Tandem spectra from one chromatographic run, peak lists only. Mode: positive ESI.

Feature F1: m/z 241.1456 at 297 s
+ (up to 5%): 88.0827, 153.1315, 155.0493, 163.1146, 223.1058, 237.0838
++ (5 to 25%): 87.0805, 111.0768, 155.0664, 173.0856, 182.1259, 223.1288
+++ (over 25%): 181.1219

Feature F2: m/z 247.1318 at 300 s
++ (5 to 25%): 207.9654, 211.0845, 218.0761, 231.1534
+++ (over 25%): 80.9477, 247.1344

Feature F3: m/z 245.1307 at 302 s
+++ (over 25%): 98.0638, 111.0500, 120.0895, 168.0896, 176.8926, 226.2186

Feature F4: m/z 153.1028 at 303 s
+ (up to 5%): 97.0733
+++ (over 25%): 153.1037

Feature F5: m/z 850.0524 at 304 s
+ (up to 5%): 221.1065, 316.9374, 376.2207, 675.9385
++ (5 to 25%): 173.0813, 177.0661, 200.0746, 217.1265, 226.1212, 243.1422, 245.9579, 256.1049, 276.0974, 284.1650, 319.9290, 332.1905, 371.1543, 415.2526, 430.2046, 501.9496, 543.9606, 554.0230, 584.3323, 585.0192, 664.2563, 676.0441, 691.2607, 695.9916, 700.4449, 702.3129, 706.0635, 739.4152, 807.8597
+++ (over 25%): 675.9852, 808.0079, 809.0003

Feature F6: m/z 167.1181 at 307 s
++ (5 to 25%): 84.9658, 123.0920, 143.9614, 145.0129, 149.1054
+++ (over 25%): 143.9981, 162.0094, 167.1144

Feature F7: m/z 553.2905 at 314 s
++ (5 to 25%): 104.0521, 107.0863, 112.0746, 113.1020, 119.0864, 129.0771, 139.0628, 173.1288, 177.0886, 183.1368, 183.1537, 201.1160, 215.1405, 230.1459, 244.1626, 252.1605, 254.1439, 269.0976, 272.3207, 281.1963, 288.1803, 288.9956, 291.0902, 299.1280, 305.9242, 316.1622, 357.2031, 375.2025, 383.2167, 415.2090, 427.2306, 431.2026, 437.1832, 525.3387, 550.2549
+++ (over 25%): 139.0860

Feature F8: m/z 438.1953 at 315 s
++ (5 to 25%): 192.0814, 211.1447, 247.1525, 278.1918, 292.1367, 324.1942, 325.1716, 395.1481, 414.3042, 434.1562, 435.1629
+++ (over 25%): 101.0263, 196.1667, 339.0817, 421.0952, 438.1998

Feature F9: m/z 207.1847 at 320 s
++ (5 to 25%): 118.0653
+++ (over 25%): 207.1849

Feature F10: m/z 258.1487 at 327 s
++ (5 to 25%): 132.9898, 144.0970, 171.0136, 182.0949, 198.1400, 229.0508
+++ (over 25%): 258.1521

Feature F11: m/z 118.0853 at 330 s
++ (5 to 25%): 118.0651
+++ (over 25%): 118.0894

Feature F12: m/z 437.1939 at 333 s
+ (up to 5%): 315.3686
++ (5 to 25%): 183.8855, 185.0444, 187.0224, 229.1404, 271.1481, 275.0883, 298.9025, 341.1980, 367.7966, 368.1099, 393.0413, 410.0094, 432.1726, 433.9726, 435.1710
+++ (over 25%): 437.1986

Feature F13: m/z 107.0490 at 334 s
++ (5 to 25%): 107.0762, 107.1796, 107.2904
+++ (over 25%): 107.0481

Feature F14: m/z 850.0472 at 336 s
++ (5 to 25%): 245.9365, 257.9393, 269.1218, 316.1436, 317.1677, 326.2590, 328.9436, 329.1700, 339.9343, 359.9698, 374.2302, 375.1824, 392.1621, 411.9462, 429.2615, 429.9963, 435.2640, 451.9057, 462.5086, 480.2599, 500.9539, 500.9944, 525.9543, 543.9405, 563.9475, 566.8842, 568.9568, 604.9866, 607.9950, 655.9806, 675.9848, 808.9937, 809.0168, 818.2855
+++ (over 25%): 808.0035, 850.0408

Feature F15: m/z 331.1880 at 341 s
+ (up to 5%): 217.1263, 244.1427, 261.0164, 284.0192, 290.9654, 329.1680, 329.3148
++ (5 to 25%): 276.1557, 276.1865, 286.2422, 327.0776
+++ (over 25%): 331.1865

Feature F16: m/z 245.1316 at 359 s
++ (5 to 25%): 83.0823, 111.1208, 134.9486, 147.1161
+++ (over 25%): 169.0867, 245.1331

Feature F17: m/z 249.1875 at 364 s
+++ (over 25%): 191.3881, 193.1254

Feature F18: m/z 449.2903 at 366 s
++ (5 to 25%): 96.0620, 301.1185, 309.1564, 343.9330, 362.9470, 365.0752, 372.1217, 426.2138, 427.2057
+++ (over 25%): 344.9634, 449.2881

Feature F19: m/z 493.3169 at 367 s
++ (5 to 25%): 185.0803, 214.9408, 220.2253, 257.2074, 283.0900, 283.1346, 299.1063, 300.1722, 319.0985, 429.0864, 477.0829, 491.2370
+++ (over 25%): 299.1635, 317.1744, 493.3181

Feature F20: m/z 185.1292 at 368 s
++ (5 to 25%): 179.9808
+++ (over 25%): 160.9683, 185.1289

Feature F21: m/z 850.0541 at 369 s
++ (5 to 25%): 185.0986, 185.1244, 200.1415, 212.9049, 226.9161, 228.1272, 247.9380, 251.1266, 299.9253, 307.1023, 308.1129, 308.9634, 319.9292, 337.9529, 359.2457, 403.9420, 420.1667, 429.9100, 431.9433, 438.1686, 440.9804, 471.9690, 524.9777, 543.9567, 563.9606, 583.9727, 591.1907, 676.0024, 701.2431, 789.9907, 807.8663, 808.9832, 809.9931, 810.5957
+++ (over 25%): 807.9964, 850.0452

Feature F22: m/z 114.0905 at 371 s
++ (5 to 25%): 110.0024
+++ (over 25%): 114.0939

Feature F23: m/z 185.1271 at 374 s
++ (5 to 25%): 144.0011, 181.1223
+++ (over 25%): 163.0919, 180.0001, 185.1264

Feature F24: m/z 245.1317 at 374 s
+++ (over 25%): 97.1012, 206.1148, 226.1787

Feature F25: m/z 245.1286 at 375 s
++ (5 to 25%): 173.1078, 198.0927, 198.1933
+++ (over 25%): 189.0596, 245.1288

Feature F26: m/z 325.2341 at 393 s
+++ (over 25%): 91.0527, 182.0800, 185.1675, 249.1650, 269.1372, 285.2817, 321.0949, 323.1417, 323.2518

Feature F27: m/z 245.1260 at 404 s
+++ (over 25%): 163.0251, 172.1154

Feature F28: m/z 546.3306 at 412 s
+ (up to 5%): 228.1339, 264.0208, 264.0493, 393.1786, 431.1822, 489.3208, 509.2873
++ (5 to 25%): 104.0519, 320.1083, 376.1739, 431.2317, 432.2371
+++ (over 25%): 263.0483, 319.1080, 375.1708, 487.2957, 488.2991

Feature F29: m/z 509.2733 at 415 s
+ (up to 5%): 129.0934, 130.0833, 165.0997, 225.1485, 227.0298, 241.0965, 267.2305, 272.9509, 321.0914, 333.9680, 342.1911, 396.7506, 397.1481, 465.3882, 489.2000, 498.5889
++ (5 to 25%): 84.0785, 120.0823, 187.0684, 201.1288, 298.9693, 299.1067, 301.1763, 307.0739, 307.1030, 327.1939, 354.2371, 453.2315, 454.2208, 489.2962
+++ (over 25%): 509.2761

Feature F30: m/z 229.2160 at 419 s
++ (5 to 25%): 86.0959, 87.0286, 89.0576, 97.0698, 103.0784, 113.1101, 129.0906, 159.1367, 169.0947, 187.1640, 211.1318, 214.1021, 216.0876
+++ (over 25%): 181.0980, 229.2168

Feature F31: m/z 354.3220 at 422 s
++ (5 to 25%): 79.0535, 117.0745, 123.1157, 140.0455, 142.9012, 160.1166, 173.1292, 227.1308, 268.8149, 332.3107, 332.7376, 352.3279
+++ (over 25%): 313.2947, 331.3017, 335.2921, 354.3259

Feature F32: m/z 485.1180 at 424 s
+ (up to 5%): 375.1691
++ (5 to 25%): 192.0030, 200.9224, 200.9701, 223.0361, 263.0593, 275.1198, 276.2428, 298.0750, 302.0859, 319.1135, 343.7606, 375.0902, 375.2006, 406.1602, 431.2322, 431.2673, 448.3789, 483.2172, 483.3379
+++ (over 25%): 225.0639, 292.0422, 485.1141

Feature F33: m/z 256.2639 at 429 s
++ (5 to 25%): 95.0875, 187.9627, 219.2092
+++ (over 25%): 149.1013, 153.1069, 167.1509, 169.1352, 190.0009, 197.1319, 198.1216, 211.0061, 237.1499

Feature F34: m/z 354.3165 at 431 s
++ (5 to 25%): 333.9868
+++ (over 25%): 255.1870, 264.2588, 291.1810, 307.0798, 332.3006, 332.3126, 333.2981, 338.3376, 351.0707, 354.3211

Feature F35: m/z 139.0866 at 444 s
++ (5 to 25%): 109.0817, 121.0800
+++ (over 25%): 139.0851

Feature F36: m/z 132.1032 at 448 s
+ (up to 5%): 86.1633
++ (5 to 25%): 86.0968, 121.9675
+++ (over 25%): 132.1043

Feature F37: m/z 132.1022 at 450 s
++ (5 to 25%): 86.0497, 86.0978, 119.9712
+++ (over 25%): 132.1036

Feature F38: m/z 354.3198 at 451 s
+ (up to 5%): 212.9827
++ (5 to 25%): 113.0862, 235.1147, 240.0701, 247.2329, 307.0797, 309.3192, 310.3177, 313.2683, 313.2980, 314.2486, 330.2883, 332.2387, 332.3015, 333.2920, 334.3149, 351.3129, 352.3148
+++ (over 25%): 331.3008, 354.3209

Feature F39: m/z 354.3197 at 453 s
+ (up to 5%): 337.3113
++ (5 to 25%): 109.1007, 142.9509, 182.1535, 230.1418, 240.0703, 240.1293, 296.2902, 310.3163, 313.2426, 330.1675, 335.2152, 338.1786
+++ (over 25%): 331.3024, 332.3038

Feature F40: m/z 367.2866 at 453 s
++ (5 to 25%): 173.1379, 194.1105, 237.1077, 253.1166, 262.1538, 306.0700, 311.1024, 365.0729, 365.1113, 365.3503
+++ (over 25%): 157.0610, 367.2823

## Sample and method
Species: Staphylococcus pasteuri
Acquired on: maXis
Run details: material: bacterial culture supernatant extract; extract: methanol; setting: healthy human skin isolate; medium: Tryptic Soy Broth
Dataset: Staphylococcus healthy skin isolates
MassIVE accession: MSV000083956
